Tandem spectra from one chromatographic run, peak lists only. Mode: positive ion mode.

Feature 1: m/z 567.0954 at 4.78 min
<10%:
117.0904 131.0703 134.0885 155.0989 221.1378
>10%:
73.0281 80.0543 87.0440 89.0594 102.0673 124.0802 133.0857 146.0933 177.1118

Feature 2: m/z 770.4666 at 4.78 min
<10%:
73.0281 80.0540 131.0698 134.0887 168.1064 221.1381
>10%:
87.0439 89.0594 102.0671 124.0802 133.0855 146.0933 155.0986 177.1118

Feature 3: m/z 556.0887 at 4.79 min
<10%:
111.0721 117.0908 131.0701 134.0889 155.0991
>10%:
73.0281 80.0542 87.0436 89.0594 102.0672 124.0803 133.0855 146.0934 177.1118

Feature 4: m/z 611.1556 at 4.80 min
<10%:
117.0972 131.0773 134.0965 221.1507
>10%:
73.0322 80.0587 87.0485 89.0643 102.0728 124.0873 133.0930 146.1018 155.1075 177.1218

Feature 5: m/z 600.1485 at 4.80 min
<10%:
117.0971 131.0770 134.0967 221.1502
>10%:
73.0322 80.0587 87.0486 89.0644 102.0729 124.0872 133.0930 146.1016 155.1074 177.1217

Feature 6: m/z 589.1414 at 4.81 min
<10%:
131.0772 134.0964 155.1072
>10%:
73.0323 80.0587 87.0486 89.0643 102.0729 124.0874 133.0931 146.1014 177.1216 464.2441 465.2501

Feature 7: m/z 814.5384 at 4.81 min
<10%:
102.0728 124.0872 146.1017 155.1077 337.2714 374.2984
>10%:
89.0644 133.0931 177.1218 355.2832 356.2868 373.2946

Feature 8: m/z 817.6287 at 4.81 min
<10%:
102.0728 124.0873 337.2716
>10%:
89.0644 133.0930 177.1220 355.2831 356.2864 373.2947 374.2978

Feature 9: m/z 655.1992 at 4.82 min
<10%:
117.0998 131.0802 134.0995 221.1555
>10%:
73.0339 80.0605 87.0506 89.0664 102.0752 124.0901 133.0961 146.1050 155.1111 177.1259

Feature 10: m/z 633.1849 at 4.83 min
<10%:
117.0997 131.0804 134.0993 221.1554
>10%:
73.0340 80.0605 87.0507 89.0664 102.0753 124.0901 133.0961 146.1051 155.1109 177.1258

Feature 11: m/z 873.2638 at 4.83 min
<10%:
80.0605 117.0998 131.0801 168.1201 175.1101
>10%:
87.0507 89.0664 102.0753 124.0901 133.0962 146.1050 155.1111 177.1258 221.1557

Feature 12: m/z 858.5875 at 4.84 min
<10%:
117.0998 131.0803 168.1201 175.1100 199.1408
>10%:
87.0507 89.0663 102.0752 124.0899 133.0960 146.1049 155.1110 177.1259 221.1558

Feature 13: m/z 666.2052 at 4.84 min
<10%:
117.0997 131.0801 134.0994 221.1556
>10%:
73.0340 80.0606 87.0507 89.0664 102.0753 124.0901 133.0960 146.1049 155.1108 177.1258

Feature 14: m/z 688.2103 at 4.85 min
<10%:
117.0977 131.0779 134.0973 221.1518
>10%:
73.0327 80.0591 87.0492 89.0649 102.0735 124.0880 133.0938 146.1023 155.1082 177.1228

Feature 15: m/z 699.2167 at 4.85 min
<10%:
117.0979 131.0780 134.0974 221.1520
>10%:
73.0327 80.0592 87.0492 89.0649 102.0735 124.0880 133.0938 146.1025 155.1084 177.1229

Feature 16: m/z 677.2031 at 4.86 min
<10%:
117.0976 131.0779 134.0972 221.1518
>10%:
73.0328 80.0591 87.0492 89.0649 102.0734 124.0879 133.0937 146.1024 155.1082 177.1229

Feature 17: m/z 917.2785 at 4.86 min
<10%:
117.0977 131.0780 168.1169 175.1073 199.1369
>10%:
87.0493 89.0650 102.0736 124.0881 133.0938 146.1025 155.1082 177.1229 221.1523

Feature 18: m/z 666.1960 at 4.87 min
<10%:
117.0977 131.0780 134.0970 221.1513
>10%:
73.0326 80.0592 87.0490 89.0649 102.0734 124.0880 133.0938 146.1026 155.1082 177.1229

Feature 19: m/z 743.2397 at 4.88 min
<10%:
131.0769 134.0960 168.1154 221.1500
>10%:
73.0321 80.0584 87.0484 89.0641 102.0726 124.0869 133.0926 146.1012 155.1070 177.1213

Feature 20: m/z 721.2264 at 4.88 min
<10%:
131.0766 134.0959 175.1055 221.1500
>10%:
73.0319 80.0584 87.0485 89.0641 102.0727 124.0869 133.0926 146.1012 155.1069 177.1213

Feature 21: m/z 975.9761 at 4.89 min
<10%:
117.0968 131.0768 168.1157 175.1055 199.1356
>10%:
87.0483 89.0642 102.0727 124.0869 133.0926 146.1013 155.1070 177.1212 221.1499

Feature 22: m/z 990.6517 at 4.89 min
<10%:
117.0967 131.0768 168.1154 175.1053 199.1357
>10%:
87.0483 89.0641 102.0727 124.0868 133.0926 146.1011 155.1071 177.1212 221.1499

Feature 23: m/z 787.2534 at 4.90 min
<10%:
73.0307 117.0945 131.0743 168.1124 221.1455
>10%:
80.0569 87.0467 89.0624 102.0706 124.0844 133.0900 146.0983 155.1040 177.1178

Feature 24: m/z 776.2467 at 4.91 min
<10%:
73.0306 131.0743 134.0935 168.1122 221.1456
>10%:
80.0569 87.0466 89.0623 102.0706 124.0844 133.0900 146.0984 155.1040 177.1179

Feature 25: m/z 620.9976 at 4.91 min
<10%:
117.0947 131.0745 134.0935 221.1456
>10%:
73.0307 80.0569 87.0468 89.0624 102.0706 124.0844 133.0900 146.0983 155.1040 177.1179

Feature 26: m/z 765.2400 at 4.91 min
<10%:
117.0944 131.0741 168.1124 221.1454
>10%:
73.0306 80.0570 87.0467 89.0624 102.0706 124.0843 133.0900 146.0983 155.1039 177.1179

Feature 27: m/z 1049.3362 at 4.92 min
<10%:
117.0943 168.1126 199.1317
>10%:
87.0465 89.0623 102.0705 124.0844 131.0743 133.0900 146.0983 155.1038 175.1019 177.1178 221.1457

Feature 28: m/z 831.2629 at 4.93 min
<10%:
73.0290 80.0552 117.0920 131.0714 168.1084 221.1406
>10%:
87.0447 89.0604 102.0683 124.0817 133.0871 146.0951 155.1005 177.1139

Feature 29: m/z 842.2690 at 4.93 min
<10%:
73.0290 80.0551 117.0918 131.0714 168.1084
>10%:
87.0447 89.0604 102.0685 124.0817 133.0871 146.0950 155.1005 177.1139 221.1406

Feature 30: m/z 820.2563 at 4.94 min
<10%:
73.0291 117.0919 131.0715 168.1087 221.1404
>10%:
80.0551 87.0447 89.0604 102.0684 124.0818 133.0871 146.0951 155.1005 177.1140

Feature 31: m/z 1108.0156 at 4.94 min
<10%:
117.0920 168.1087 199.1273
>10%:
87.0448 89.0604 102.0683 124.0818 131.0714 133.0871 146.0950 155.1005 175.0983 177.1139 221.1406

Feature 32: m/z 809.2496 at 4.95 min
<10%:
73.0289 117.0919 131.0714 168.1086 221.1406
>10%:
80.0551 87.0448 89.0604 102.0684 124.0818 133.0871 146.0951 155.1006 177.1139

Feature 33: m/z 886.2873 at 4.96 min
<10%:
80.0543 117.0909 131.0701 168.1069 175.0964
>10%:
87.0438 89.0595 102.0673 124.0805 133.0857 146.0936 155.0989 177.1121 221.1385

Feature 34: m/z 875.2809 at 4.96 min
<10%:
80.0544 117.0906 131.0701 168.1069 175.0964
>10%:
87.0438 89.0595 102.0673 124.0804 133.0857 146.0936 155.0989 177.1121 221.1383

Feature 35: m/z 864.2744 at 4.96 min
<10%:
80.0544 117.0908 131.0700 168.1068 175.0963
>10%:
87.0438 89.0595 102.0674 124.0804 133.0858 146.0936 155.0991 177.1122 221.1385

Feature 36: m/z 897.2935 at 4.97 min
<10%:
80.0542 117.0908 131.0700 168.1068 175.0964
>10%:
87.0439 89.0594 102.0673 124.0804 133.0857 146.0936 155.0988 177.1121 221.1384

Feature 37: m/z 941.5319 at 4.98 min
<10%:
80.0511 117.0859 131.0646 168.0998 175.0892
>10%:
87.0401 89.0558 102.0631 124.0753 133.0802 146.0876 155.0927 177.1048 221.1293

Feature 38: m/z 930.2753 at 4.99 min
<10%:
117.0859 131.0646 175.0890 199.1172
>10%:
87.0403 89.0557 102.0631 124.0754 133.0802 146.0876 155.0927 168.1000 177.1048 221.1292

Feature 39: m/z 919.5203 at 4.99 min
<10%:
80.0510 117.0860 131.0648 168.0997 175.0890
>10%:
87.0404 89.0558 102.0631 124.0753 133.0802 146.0876 155.0925 177.1047 221.1291

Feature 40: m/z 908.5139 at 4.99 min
<10%:
80.0508 117.0858 131.0648 168.1001 175.0891
>10%:
87.0404 89.0558 102.0632 124.0753 133.0802 146.0878 155.0924 177.1048 221.1289

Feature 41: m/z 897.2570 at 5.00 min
<10%:
80.0511 117.0861 131.0643 168.0999 175.0892
>10%:
87.0403 89.0558 102.0631 124.0752 133.0803 146.0877 155.0924 177.1049 221.1290

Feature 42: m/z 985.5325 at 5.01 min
<10%:
117.0829 131.0613 168.0958 175.0846 199.1121
>10%:
87.0379 89.0536 102.0605 124.0723 133.0769 146.0840 155.0886 177.1005 221.1236

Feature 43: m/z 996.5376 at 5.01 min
<10%:
117.0830 199.1121
>10%:
87.0381 89.0537 102.0605 124.0723 131.0611 133.0769 146.0840 155.0887 168.0958 175.0849 177.1003 221.1238

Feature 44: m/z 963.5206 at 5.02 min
<10%:
80.0488 117.0828 131.0616 168.0958 175.0845
>10%:
87.0381 89.0537 102.0605 124.0721 133.0768 146.0840 155.0886 177.1004 221.1235

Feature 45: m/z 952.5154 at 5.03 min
<10%:
80.0489 117.0827 131.0615 168.0955 175.0848
>10%:
87.0381 89.0536 102.0606 124.0723 133.0769 146.0842 155.0886 177.1004 221.1242

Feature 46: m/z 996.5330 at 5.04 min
<10%:
117.0823 131.0606 134.0797 175.0838
>10%:
87.0377 89.0531 102.0600 124.0716 133.0763 146.0831 155.0876 168.0948 177.0994 221.1225

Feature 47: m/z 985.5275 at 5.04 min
<10%:
117.0825 131.0607 175.0838 199.1111
>10%:
87.0378 89.0531 102.0600 124.0717 133.0762 146.0834 155.0879 168.0945 177.0995 221.1224

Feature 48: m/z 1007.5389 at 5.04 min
<10%:
117.0823 175.0838 199.1109
>10%:
87.0375 89.0531 102.0599 124.0716 131.0605 133.0761 146.0830 155.0876 168.0947 177.0994 221.1224

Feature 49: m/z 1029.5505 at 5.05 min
<10%:
117.0821 131.0605 134.0794 168.0946
>10%:
87.0375 89.0531 102.0600 124.0714 133.0761 146.0832 155.0876 175.0842 177.0994 221.1223

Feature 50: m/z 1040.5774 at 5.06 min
<10%:
117.0848 131.0632 155.0911 166.0822 168.0988 175.0873
>10%:
87.0395 89.0550 102.0622 124.0741 133.0790 146.0859 177.1033 221.1272

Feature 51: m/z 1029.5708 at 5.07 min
<10%:
166.0813 168.0984 175.0875
>10%:
87.0396 89.0551 102.0623 117.0851 124.0744 131.0634 133.0791 146.0862 155.0907 177.1033 221.1268

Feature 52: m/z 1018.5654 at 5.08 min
<10%:
131.0631
>10%:
87.0394 89.0548 102.0619 117.0851 124.0743 133.0793 144.0696 146.0862 155.0911 166.0824 168.0985 177.1033 221.1277

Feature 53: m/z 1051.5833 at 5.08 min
<10%:
168.0985
>10%:
87.0396 89.0550 102.0623 117.0845 124.0743 131.0634 133.0792 144.0697 146.0863 155.0914 166.0813 177.1033 221.1275

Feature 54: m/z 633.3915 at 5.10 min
<10%:
117.0921 131.0710 134.0900 221.1405
>10%:
73.0290 80.0551 87.0448 89.0603 102.0683 124.0816 133.0871 146.0950 155.1003 177.1137

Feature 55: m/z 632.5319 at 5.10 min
<10%:
131.0713 134.0906 144.0781 155.1004 221.1405
>10%:
73.0290 80.0551 87.0448 89.0603 102.0681 124.0815 133.0869 146.0951 177.1137

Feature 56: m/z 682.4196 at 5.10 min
<10%:
166.0914 168.1083 221.1404
>10%:
73.0291 80.0549 87.0445 89.0604 102.0684 124.0815 133.0869 144.0781 146.0948 155.1003 177.1137

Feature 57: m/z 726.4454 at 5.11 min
<10%:
166.0916 168.1087 221.1404
>10%:
73.0291 80.0551 87.0445 89.0603 102.0683 124.0815 133.0871 144.0781 146.0952 155.1006 177.1138

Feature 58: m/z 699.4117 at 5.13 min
<10%:
131.0681 144.0749 168.1044 221.1349
>10%:
73.0273 80.0532 87.0427 89.0583 102.0659 124.0786 133.0839 146.0917 155.0969 177.1097

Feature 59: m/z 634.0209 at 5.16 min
<10%:
131.0638 134.0828 144.0702 221.1283
>10%:
73.0247 80.0507 87.0400 89.0555 102.0626 124.0748 133.0796 146.0870 155.0918 177.1041

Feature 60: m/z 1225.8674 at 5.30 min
<10%:
133.0850 177.1108 357.2730 391.2884 800.5756
>10%:
355.2639 356.2676 373.2715 374.2758 817.5788 818.5872

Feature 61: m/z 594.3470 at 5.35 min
<10%:
73.0274 166.0860 301.1504 304.1701 344.1669
>10%:
89.0582 102.0661 124.0780 133.0842 177.1105 180.0998 181.1029 303.1670 343.1617

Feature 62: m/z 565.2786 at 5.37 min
>10%:
73.0276 80.0537 89.0587 102.0661 124.0791 131.0690 133.0848 144.0756 146.0927 166.0871 177.1101 221.1370 563.3644 565.2780

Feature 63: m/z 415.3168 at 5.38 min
>10%:
109.1004 119.0844 135.1159 145.0994 147.1154 159.1158 161.1310 173.1304 175.1452 213.1612 215.1769 227.1792 381.3136 397.3075

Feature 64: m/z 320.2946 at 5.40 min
<10%:
69.0690 81.0688 83.0842 97.0653 123.0802 139.1154 157.0997 159.1183 165.0912 203.1056 256.2621 263.1695
>10%:
80.0496 320.2948

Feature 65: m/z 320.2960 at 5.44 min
<10%:
95.0846 123.0812 135.1156 138.0642 165.0901 203.1069
>10%:
80.0493 137.0600 320.2960

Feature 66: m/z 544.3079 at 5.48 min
<10%:
89.0601 133.0862 341.1910 383.2046
>10%:
162.1127 163.1161 485.2325

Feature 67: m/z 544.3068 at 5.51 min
<10%:
73.0295 80.0550 123.0414 146.0958 181.0838 197.0787 362.1451 485.2343
>10%:
89.0600 102.0677 124.0805 133.0858 162.1132 177.1128

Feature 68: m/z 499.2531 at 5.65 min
>10%:
121.0622 123.0418 123.0826 133.0874 137.0587 179.1039 181.0854 195.0971 209.0767 233.0789 237.1125 267.1201 381.0976 497.1826

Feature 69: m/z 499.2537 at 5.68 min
>10%:
109.0654 113.0596 123.0421 123.0798 179.0678 181.0844 197.0807 233.0793 237.1125 277.0736 381.0966 437.3061 497.1802 497.2767

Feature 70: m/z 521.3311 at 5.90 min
>10%:
95.0857 109.1012 121.1018 133.1012 135.1167 147.1171 161.1329 175.1494 177.1641 189.1647 203.1796 215.1807 217.1942 219.1751

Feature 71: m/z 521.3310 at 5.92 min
>10%:
109.1011 119.0851 121.1020 135.1184 147.1176 161.1328 175.1485 177.1640 189.1639 201.1629 203.1792 215.1799 217.1955 229.1961

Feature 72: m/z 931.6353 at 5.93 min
<10%:
339.2698 355.2612 423.3637
>10%:
357.2801 358.2829 441.3759

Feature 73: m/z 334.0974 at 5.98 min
<10%:
150.0635 160.9915 179.0023 197.0132 215.0235
>10%:
105.0335 149.0600

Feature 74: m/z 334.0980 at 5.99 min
<10%:
106.0371 160.9913 179.0023 197.0128 215.0232
>10%:
105.0338 149.0602 150.0637

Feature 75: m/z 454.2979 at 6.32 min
<10%:
95.0860 123.0414 123.0812 155.0123 181.0869 193.0852 209.0820 267.1229 283.2867 295.1552
>10%:
282.2832 313.2772 314.2802

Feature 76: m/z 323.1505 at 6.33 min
<10%:
121.0655 121.1004 163.1124 183.0632 265.1074 321.1422
>10%:
109.0057 109.0643 123.0819 137.0005 193.0858 209.0790 235.1297 323.1477

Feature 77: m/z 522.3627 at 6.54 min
<10%:
97.0662 123.0425 123.0812 125.0011 137.0619 185.0800 504.3564
>10%:
104.1079 184.0760 522.3658

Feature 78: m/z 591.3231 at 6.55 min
<10%:
251.1310 366.1461
>10%:
180.1045 299.1450 301.1597 302.1628 303.1754 365.1419 466.2413

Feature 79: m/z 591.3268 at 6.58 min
<10%:
251.1295 299.1431 366.1471 467.2461
>10%:
180.1051 301.1601 302.1641 303.1746 365.1427 466.2427

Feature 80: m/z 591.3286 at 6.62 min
<10%:
365.1432
>10%:
180.1052 301.1605 302.1646 303.1754 466.2433

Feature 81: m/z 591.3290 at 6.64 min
<10%:
181.1091 365.1443
>10%:
180.1053 301.1609 302.1642 303.1753 466.2425

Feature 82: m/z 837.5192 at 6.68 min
<10%:
89.0623 115.0769 123.0440 123.0841 131.0736 133.0880 144.0800 166.0944 177.1156 197.0816 247.2099 365.1458 495.2570
>10%:
837.5170

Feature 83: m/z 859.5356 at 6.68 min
<10%:
89.0606 123.0439 133.0897 177.1147 181.0894 195.1043 197.0819 247.2114 255.1243 291.2402 365.1421 425.2238 515.2565
>10%:
859.5300

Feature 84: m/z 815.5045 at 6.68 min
<10%:
89.0615 123.0447 123.0831 137.0600 177.1136 197.0837 209.0820 247.2103 291.2391 471.3538 472.3564 813.5162
>10%:
133.0878 815.5031

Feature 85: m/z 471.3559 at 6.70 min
<10%:
121.1030 135.1197 149.0988 175.1515 217.1629 235.1739 263.1701 271.2119 407.3401 425.3524 453.3458
>10%:
189.1673 317.2189 471.3566

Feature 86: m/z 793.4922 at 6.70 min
<10%:
89.0613 133.0886 144.0800 147.0824 166.0944 177.1165 247.2100 291.2378 321.2448 365.1465 455.2353 790.4850 791.0089
>10%:
793.4901

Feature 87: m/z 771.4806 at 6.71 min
<10%:
89.0608 123.0440 131.0727 133.0886 137.0594 144.0796 177.1161 209.0822 247.2097 291.2386 365.1428 471.3570 768.4644
>10%:
771.4762

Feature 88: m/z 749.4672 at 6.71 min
<10%:
89.0623 121.0661 123.0432 124.0849 133.0884 165.0932 177.1158 221.1434 247.2114 291.2368 365.1445 407.2113 451.2382
>10%:
749.4636

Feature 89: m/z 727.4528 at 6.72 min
<10%:
89.0614 121.0674 123.0825 133.0882 144.0796 165.0930 166.0938 177.1168 247.2107 291.2385 365.1448 451.2401 724.4370
>10%:
727.4507

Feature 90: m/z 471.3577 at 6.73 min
<10%:
135.1196 149.0989 175.1512 177.1678 217.1633 271.2120 407.3402 425.3525 468.3091 468.8115
>10%:
189.1682 235.1748 317.2169 471.3569

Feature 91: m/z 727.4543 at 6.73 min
<10%:
89.0610 121.0671 133.0883 137.0620 144.0794 165.0934 177.1158 247.2106 291.2411 365.1434 383.1752 385.1926 407.2118
>10%:
727.4515

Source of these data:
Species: Homo sapiens
Acquired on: maXis
Study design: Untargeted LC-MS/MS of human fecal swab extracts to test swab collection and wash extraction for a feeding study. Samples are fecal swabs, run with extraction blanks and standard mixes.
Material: feces (swab extract)
Method: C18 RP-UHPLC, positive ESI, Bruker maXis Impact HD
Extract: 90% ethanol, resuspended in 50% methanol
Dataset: feeding study
